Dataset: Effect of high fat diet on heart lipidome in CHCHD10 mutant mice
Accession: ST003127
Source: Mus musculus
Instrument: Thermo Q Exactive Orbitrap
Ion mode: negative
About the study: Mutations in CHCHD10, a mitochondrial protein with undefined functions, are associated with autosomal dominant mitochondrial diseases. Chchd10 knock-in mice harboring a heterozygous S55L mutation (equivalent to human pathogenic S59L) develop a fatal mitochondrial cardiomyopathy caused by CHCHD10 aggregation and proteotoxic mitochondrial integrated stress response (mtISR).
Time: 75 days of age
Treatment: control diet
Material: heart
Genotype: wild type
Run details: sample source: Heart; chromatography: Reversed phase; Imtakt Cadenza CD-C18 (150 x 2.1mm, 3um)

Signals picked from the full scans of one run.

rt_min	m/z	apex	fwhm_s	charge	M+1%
6.16	1103.6507	1.1e6	7	1	55
6.18	1035.6636	3.5e6	7	1	53
6.18	608.3183	3.4e6	9	1	31
6.18	557.3206	2.2e6	9	1	24
6.18	592.3028	8.1e5	9	-	-
6.19	676.3057	7.1e5	10	1	30
6.21	528.3101	6.2e5	8	1	28
6.25	269.2122	1.1e6	8	1	15
6.25	1068.7230	9.3e5	6	1	54
6.27	573.3902	2.9e7	8	1	30
6.27	513.3691	8.5e5	8	1	45
6.29	485.3378	4.6e6	8	1	25
6.29	641.3779	1.8e6	9	1	30
6.29	572.3841	1.7e6	8	-	-
6.29	590.3805	1.1e6	8	1	35
6.29	1101.7822	6.4e5	7	1	60
6.31	566.3465	1.3e7	8	1	30
6.33	634.3340	8.6e5	9	1	33
6.37	452.2785	9.0e6	8	1	24
6.39	520.2659	7.6e5	8	1	26
6.41	619.3192	1.1e6	12	1	32
6.45	295.2279	6.1e5	8	1	20
6.49	621.3125	6.5e5	11	1	33
6.51	485.3378	3.7e7	8	1	25
6.51	553.3254	2.5e6	8	1	28
6.51	484.3317	2.3e6	8	-	-
6.51	971.6834	1.5e6	7	1	47
6.51	570.3161	1.0e6	8	1	25
6.51	993.6654	8.9e5	7	1	42
6.53	964.6386	7.4e5	7	1	59
6.54	478.2941	1.0e7	9	1	26
6.54	546.2816	7.7e5	12	1	28
6.58	524.3358	1.8e6	8	1	29
6.60	599.3206	1.5e7	8	1	31
6.60	667.3084	8.1e5	9	1	30
6.68	524.3001	1.2e6	11	1	28
6.68	698.2875	1.1e6	8	1	33
6.88	436.2839	5.0e6	10	1	25
6.90	511.3047	1.3e6	9	1	27
7.05	462.3002	2.3e6	9	1	26
7.17	568.3632	9.8e5	10	1	31
7.44	297.2435	1.7e6	8	1	21
7.46	585.3521	2.2e6	10	1	30
7.46	704.3373	1.0e6	12	1	31
7.46	558.3334	9.7e5	10	1	33
7.47	568.3621	4.8e7	9	1	31
7.47	636.3497	3.6e6	10	1	31
7.47	1091.7261	2.0e6	8	1	63
7.47	508.3408	1.6e6	9	1	27
7.47	480.3096	1.1e6	8	1	23
7.47	1159.7134	7.2e5	8	1	61
7.47	620.3341	6.6e5	10	-	-
7.61	485.0693	9.9e5	8	1	27
7.77	548.2973	3.0e6	11	1	26
7.77	961.6271	1.6e6	7	1	47
7.77	565.2879	1.2e6	11	1	29
7.77	983.6091	1.1e6	7	1	48
7.77	616.2849	8.7e5	11	1	29
7.79	480.3097	3.3e7	9	1	25
7.91	327.2334	2.5e6	9	1	25
8.38	303.2335	1.1e6	11	1	21
8.49	464.3154	2.8e6	10	1	26
9.29	465.3051	3.5e6	10	1	31
9.79	923.5084	7.2e5	11	1	51
11.45	923.5084	8.7e5	13	1	53
12.70	881.5209	7.3e5	11	1	51
13.01	922.5631	6.9e5	12	1	59
13.34	917.4815	9.8e5	15	2	96
13.34	784.4943	7.1e5	12	1	51
13.50	822.5312	1.4e6	13	1	50
13.62	824.5456	8.2e5	13	1	47
13.64	898.5619	1.8e6	12	1	59
13.72	848.5460	3.5e6	22	1	54
13.72	901.5457	1.0e6	12	1	53
13.74	881.5197	3.9e6	12	1	59
13.74	769.5036	8.0e5	12	1	46
13.88	907.5364	8.2e5	15	1	58
13.98	771.5192	9.2e5	16	1	47
14.08	806.4988	8.9e5	13	1	50
14.12	1010.5355	7.6e5	21	1	63
14.14	745.5505	9.9e5	13	1	43
14.16	891.5505	2.2e6	19	1	50
14.16	959.5367	6.3e5	20	1	55
14.18	942.5478	4.3e6	16	-	-
14.18	944.5543	8.3e5	16	1	21
14.20	874.5607	7.0e7	14	1	54
14.20	865.5355	6.8e5	16	-	-
14.26	943.5514	2.5e6	16	-	-
14.26	864.5328	1.3e6	16	-	-
14.26	832.5140	1.2e6	14	-	-
14.37	857.5191	1.8e7	12	1	51
14.39	824.5454	2.5e6	16	1	50
14.39	925.5066	1.2e6	12	1	45
14.41	793.5027	6.6e5	10	1	45
14.45	810.5086	1.2e6	13	1	53
14.51	951.5222	2.0e6	14	1	56
14.53	883.5346	2.9e7	13	1	53
14.53	848.5455	1.4e6	13	1	52
14.53	828.4807	7.0e5	14	1	48
14.53	968.5120	6.2e5	15	1	50
14.53	821.5347	6.1e5	11	1	50
14.55	760.4927	6.2e6	13	1	52
14.59	774.5297	1.3e6	14	1	48
14.74	836.5472	1.2e6	13	1	50
14.76	833.5194	6.9e6	13	1	50
14.80	900.5767	1.2e6	13	1	61
14.82	800.5452	3.0e6	27	1	51
14.84	840.5322	7.0e5	13	1	50
14.84	986.5354	6.4e5	12	1	45
14.86	850.5608	2.5e7	12	1	52
14.86	918.5479	2.3e6	13	1	55
14.86	867.5506	1.3e6	13	1	43
14.90	808.5140	7.2e5	13	1	45
14.92	859.5341	1.1e7	14	1	50
14.92	927.5225	6.0e5	14	1	51
15.01	876.5759	2.7e6	14	1	54
15.03	824.5455	1.5e6	21	1	54
15.05	786.5083	4.0e7	13	1	50
15.05	769.5032	1.4e6	12	1	46
15.05	871.4858	8.7e5	15	1	54
15.05	1574.0219	7.5e5	9	1	101
15.07	854.4957	3.3e6	14	1	51
15.07	922.4835	7.3e5	15	1	52
15.09	790.5014	9.5e5	13	1	55
15.13	733.5508	7.9e5	13	1	51
15.23	736.4928	2.2e6	13	1	47
15.33	826.5611	1.8e7	14	1	54
15.33	894.5482	1.8e6	14	1	54
15.33	843.5508	9.2e5	14	1	54
15.35	828.5633	2.0e7	13	1	42
15.40	859.5344	2.5e6	14	1	52
15.40	760.4925	9.8e5	13	1	49
15.44	812.5472	6.2e5	12	1	51
15.48	745.5031	2.4e7	12	1	46
15.50	813.4911	1.9e6	12	1	46
15.50	830.4811	6.7e5	12	1	43
15.54	885.5504	2.9e6	14	1	53
15.54	1195.7326	6.2e5	13	1	76
15.62	871.5347	2.4e6	13	1	50
15.64	771.5185	3.2e6	15	1	47
15.64	812.5237	2.2e6	12	1	49
15.66	1179.7376	1.0e6	12	1	67
15.72	762.5082	8.4e6	13	1	48
15.72	830.4968	8.8e5	12	1	46
15.72	775.5182	8.7e5	16	1	65
15.72	752.5363	7.6e5	14	-	-
15.73	753.5421	1.2e7	14	1	43
15.75	902.5922	9.8e5	13	1	52
15.79	800.5454	1.7e6	14	-	-
15.79	773.5336	1.3e6	12	1	36
15.81	944.5638	1.3e6	8	1	61
15.81	893.5669	7.7e5	8	1	46
15.83	788.5205	2.1e6	12	1	54
15.83	774.5081	1.2e6	14	-	-
15.89	918.5481	3.9e6	29	1	57
15.89	867.5505	2.3e6	29	-	-
15.93	851.4970	7.4e5	10	-	-
15.95	790.5382	3.1e6	13	1	48
15.95	841.5356	1.5e6	16	1	68
16.00	850.5607	3.3e8	15	1	53
16.00	840.5326	2.6e6	16	-	-
16.00	212.6427	8.7e5	15	-	-
16.02	868.5539	1.2e6	29	-	-
16.04	740.5466	2.1e7	11	1	43
16.04	850.6285	1.9e6	11	1	53
16.04	739.5405	1.5e6	10	-	-
16.04	1546.1061	9.7e5	10	1	73
16.16	876.5759	3.2e7	14	1	54
16.16	909.5501	1.7e7	12	1	55
16.16	738.5085	4.3e6	12	1	39
16.16	859.5342	6.5e5	14	-	-
16.18	762.5082	2.0e6	17	1	44
16.18	893.5665	6.1e5	15	1	37
16.20	944.5637	1.1e6	14	1	56
16.22	920.5563	7.3e5	32	1	39
16.23	770.5133	8.9e6	12	1	54
16.25	812.5242	6.4e5	21	1	53
16.27	885.5499	1.6e6	21	-	-
16.33	750.5295	5.3e6	12	1	45
16.35	815.5541	1.9e6	9	1	47
16.35	764.5558	1.3e6	9	1	44
16.37	747.5663	3.3e7	12	1	45
16.37	737.5375	6.2e5	10	1	54
16.39	902.5919	1.4e6	12	1	59
16.39	687.5405	8.9e5	10	1	40
16.41	1537.0957	9.9e5	8	1	95
16.43	856.5108	2.4e6	10	1	59
16.47	834.5292	1.2e8	11	1	53
16.50	782.6383	1.0e7	11	1	46
16.50	776.5452	8.7e6	15	1	43
16.52	744.4977	9.9e5	11	-	-
16.54	894.5476	3.3e6	11	1	52
16.56	766.5381	1.9e6	9	1	50
16.56	816.5326	1.9e6	11	1	56
16.56	843.5497	1.5e6	13	1	49
16.56	206.6429	6.7e5	8	-	-
16.58	826.5611	2.3e8	11	1	50
16.58	848.5438	1.4e6	11	1	50
16.66	953.5368	1.9e6	14	1	47
16.66	773.5822	1.6e6	10	1	50
16.68	885.5501	2.7e8	13	1	54
16.68	852.5761	5.9e7	14	1	52
16.68	920.5663	7.1e5	16	-	-
16.68	792.5541	6.7e5	7	-	-
16.70	1544.0693	2.1e6	10	1	98
16.70	221.3901	7.2e5	11	-	-
16.71	885.6662	6.5e5	13	-	-
16.73	732.4967	6.3e5	13	1	37
16.75	762.5082	2.4e8	10	1	48
16.75	911.5657	6.9e6	11	1	56
16.75	1526.0222	4.4e6	9	1	119
16.75	1570.0842	2.5e6	11	1	108
16.75	830.4966	2.4e6	10	1	49
16.75	885.4779	1.5e6	13	1	43
16.75	821.5363	8.7e5	13	1	60
16.75	880.5994	6.5e5	13	-	-
16.81	1552.0373	4.6e6	7	1	103
16.81	998.6865	1.0e6	9	1	60
16.81	1596.0987	7.3e5	10	1	106
16.83	856.5113	2.0e6	11	1	57
16.85	788.5241	1.8e8	11	1	50
16.85	1578.0561	2.4e6	8	1	126
16.85	1520.0697	1.5e6	11	-	-
16.85	746.5136	1.4e6	10	-	-
16.91	1546.0851	3.8e6	10	1	112
16.91	1521.0729	1.3e6	11	1	60
16.91	760.5156	6.6e5	13	1	45
16.92	834.5654	4.3e7	11	1	53
16.92	870.5481	2.1e6	15	1	49
16.92	792.5326	2.0e6	15	1	45
16.92	742.5375	1.9e6	10	-	-
16.92	1592.1269	1.4e6	8	1	89
16.94	1560.1225	3.2e6	9	1	102
16.96	802.5608	1.8e8	11	1	47
16.96	721.5031	3.3e6	10	1	45
16.96	819.5512	1.3e6	18	1	51
16.98	861.5498	4.1e7	13	1	51
16.98	743.5412	9.5e5	13	1	24
16.98	720.4981	6.3e5	14	-	-
17.00	810.5293	1.8e7	15	1	50
17.00	1586.1373	1.7e6	10	1	87
17.02	1505.0789	1.7e6	10	1	104
17.04	747.5187	8.7e7	13	1	46
17.04	864.5774	4.2e6	11	1	54
17.04	1496.0429	9.8e5	9	1	118
17.04	768.5527	9.3e5	10	1	46
17.06	828.5764	8.3e7	11	1	49
17.06	860.5812	4.9e6	13	1	40
17.06	1531.0947	1.3e6	10	1	73
17.06	818.5477	7.6e5	11	-	-
17.08	836.5435	4.4e6	15	1	57
17.12	814.5396	3.1e6	20	1	56
17.12	896.5638	1.8e6	13	1	52
17.12	824.5451	1.7e6	15	1	51
17.12	815.5058	9.2e5	15	-	-
17.13	845.5668	8.0e5	14	1	51
17.21	797.5344	3.9e6	10	1	53
17.21	749.5809	3.4e6	10	1	44
17.23	806.4961	1.5e6	9	1	45
17.23	840.5759	7.1e5	9	1	53
17.23	688.4929	6.2e5	10	1	42
17.25	738.5086	5.4e7	10	1	46
17.25	836.5811	1.9e7	10	1	53
17.25	974.6854	6.3e5	10	1	63
17.27	818.5347	1.6e6	12	-	-
17.31	786.5295	6.6e6	14	1	43
17.31	1546.0847	1.2e6	9	1	82
17.31	904.6084	6.3e5	15	1	70
17.33	862.5967	3.0e6	11	1	57
17.33	869.5664	1.1e6	14	1	52
17.33	842.5482	9.4e5	11	1	58
17.33	1504.0381	7.9e5	8	1	80
17.35	852.5763	1.0e8	11	1	52
17.35	764.5239	1.0e8	11	1	49
17.35	920.5640	2.2e6	13	1	52
17.35	1572.1004	2.1e6	9	1	114
17.35	832.5117	1.8e6	15	-	-
17.35	792.5497	1.3e6	17	1	55
17.35	776.5203	1.0e6	13	1	55
17.37	1530.0518	1.1e6	7	1	88
17.40	797.6047	1.5e7	10	1	47
17.40	911.5659	5.8e6	10	1	56
17.40	796.5985	1.1e6	10	-	-
17.40	833.5154	9.4e5	13	-	-
17.40	831.5859	9.1e5	13	-	-
17.40	1549.1025	7.6e5	13	1	51
17.42	878.5920	1.1e7	21	1	56
17.42	848.5451	1.7e6	13	1	56
17.42	761.5824	1.1e6	12	1	51
17.44	887.5656	3.5e7	12	1	54
17.44	791.5395	3.1e6	14	-	-
17.46	810.5659	2.3e7	12	1	49
17.50	1223.7633	3.2e6	12	1	67
17.50	856.5958	1.1e6	21	1	24
17.52	790.5675	6.3e5	5	-	-
17.54	840.5767	5.0e6	10	1	50
17.56	1207.7686	5.1e6	10	1	69
17.58	899.5657	4.2e6	10	1	54
17.58	866.5927	8.3e5	13	1	57
17.60	714.5083	2.1e7	10	1	41
17.61	1462.0285	1.4e6	8	1	89
17.63	814.5011	4.6e6	14	1	48
17.63	809.5087	1.1e6	11	-	-
17.65	1494.0328	1.1e7	9	1	104
17.67	746.5137	3.0e8	11	1	48
17.67	776.5222	7.7e6	10	1	53
17.67	1584.0635	8.5e5	8	1	101
17.67	597.4844	7.6e5	9	1	32
17.69	1488.0426	1.3e6	9	1	95
17.69	580.4948	1.2e6	10	1	46
17.71	836.5449	3.1e7	13	1	50
17.71	740.5247	2.0e7	11	1	45
17.71	746.5683	1.3e6	11	-	-
17.73	812.5451	7.5e6	10	1	48
17.73	1520.0482	5.9e6	9	1	103
17.73	1514.0573	7.3e5	8	1	65
17.75	772.5289	1.3e8	11	1	51
17.77	1546.0637	2.0e6	8	1	98
17.79	812.5818	4.7e6	10	1	45
17.79	840.5164	2.7e6	9	1	49
17.81	786.5653	4.7e6	9	1	52
17.81	952.5911	8.3e5	8	1	57
17.82	838.5970	5.2e6	9	1	50
17.82	848.5822	6.4e5	9	1	44
17.84	816.5782	2.7e6	9	1	49
17.84	761.5340	1.8e6	9	1	37
17.84	1580.1056	1.3e6	9	1	99
17.86	854.5925	1.7e7	11	1	51
17.86	904.6073	2.9e6	11	1	55
17.90	913.5816	3.0e6	13	1	56
17.90	818.5699	2.4e6	13	1	61
17.92	878.5924	3.9e8	11	1	55
17.92	946.5796	4.1e6	16	1	58
17.92	868.5644	3.1e6	13	1	58
17.92	799.5493	1.2e6	13	1	40
17.92	219.6506	9.6e5	11	-	-
17.94	1598.1154	1.7e6	9	1	103
17.96	895.5814	2.4e6	16	1	56
17.96	878.6626	1.7e6	11	1	47
17.98	764.5240	5.5e7	10	1	46
17.98	887.5652	1.0e7	11	1	51
17.98	798.5437	6.7e5	10	-	-
18.00	922.5813	1.3e6	13	1	44
18.02	1543.1454	9.9e5	9	1	90
18.02	832.5126	6.4e5	13	1	50
18.04	709.5522	2.0e7	10	1	41
18.04	708.5459	1.3e6	10	-	-
18.05	790.5395	6.2e7	11	1	49
18.07	858.5274	1.2e6	8	1	59
18.09	767.5388	1.6e6	18	-	-
18.11	836.5814	8.0e6	9	1	61
18.11	788.5816	2.8e6	9	1	45
18.11	1556.1069	9.3e5	7	1	96
18.11	814.5965	8.7e5	9	1	44
18.11	1514.0545	7.1e5	7	1	79
18.13	722.5136	5.9e7	9	1	45
18.13	752.5236	3.8e6	9	1	48
18.17	838.5596	8.3e6	11	1	60
18.17	1456.0756	1.1e6	7	1	101
18.17	866.5924	1.1e6	11	1	51
18.19	778.5611	1.0e8	9	1	47
18.19	1482.0904	2.5e6	8	1	91
18.19	846.5479	1.6e6	9	1	49
18.19	1512.1221	1.5e6	7	1	70
18.19	768.5315	9.0e5	9	1	43
18.19	862.5599	7.0e5	11	-	-
18.19	816.5161	6.2e5	10	1	66
18.21	748.5290	5.4e7	11	1	47
18.21	760.5291	2.7e6	10	1	49
18.21	863.5653	2.2e6	13	-	-
18.21	795.5510	1.6e6	11	-	-
18.21	718.5381	1.1e6	10	1	46
18.23	1538.1369	3.7e6	9	1	101
18.23	1508.1056	2.1e6	9	1	87
18.25	1253.0519	9.6e5	7	1	70
18.27	1564.1531	9.4e6	8	1	90
18.27	592.5289	4.0e6	8	1	45
18.27	872.5625	3.4e6	11	1	49
18.27	565.5099	2.7e6	8	1	36
18.27	821.5665	2.1e6	13	1	49
18.27	794.5462	2.1e6	10	-	-
18.27	643.5262	1.7e6	15	1	38
18.27	1279.0683	1.5e6	8	1	106
18.27	864.5695	1.1e6	13	-	-
18.27	796.5488	1.0e6	13	1	47
18.27	201.1467	7.9e5	10	-	-
18.28	804.5767	3.1e8	11	1	49
18.28	775.5978	2.2e7	9	1	46
18.28	774.5449	7.2e6	10	1	43
18.28	744.5543	2.8e6	10	1	59
18.28	1535.1826	1.0e6	7	1	122
18.30	575.5386	5.9e7	9	1	36
18.30	574.5325	3.8e6	10	-	-
18.30	529.5325	1.8e6	10	1	39
18.30	1588.1497	7.4e5	9	1	103
18.30	701.5133	7.3e5	10	1	64
18.30	1558.1210	6.3e5	7	1	102
18.32	1590.1673	1.3e6	9	1	90
18.32	913.5822	8.2e5	11	-	-
18.34	553.4952	6.8e5	11	1	43
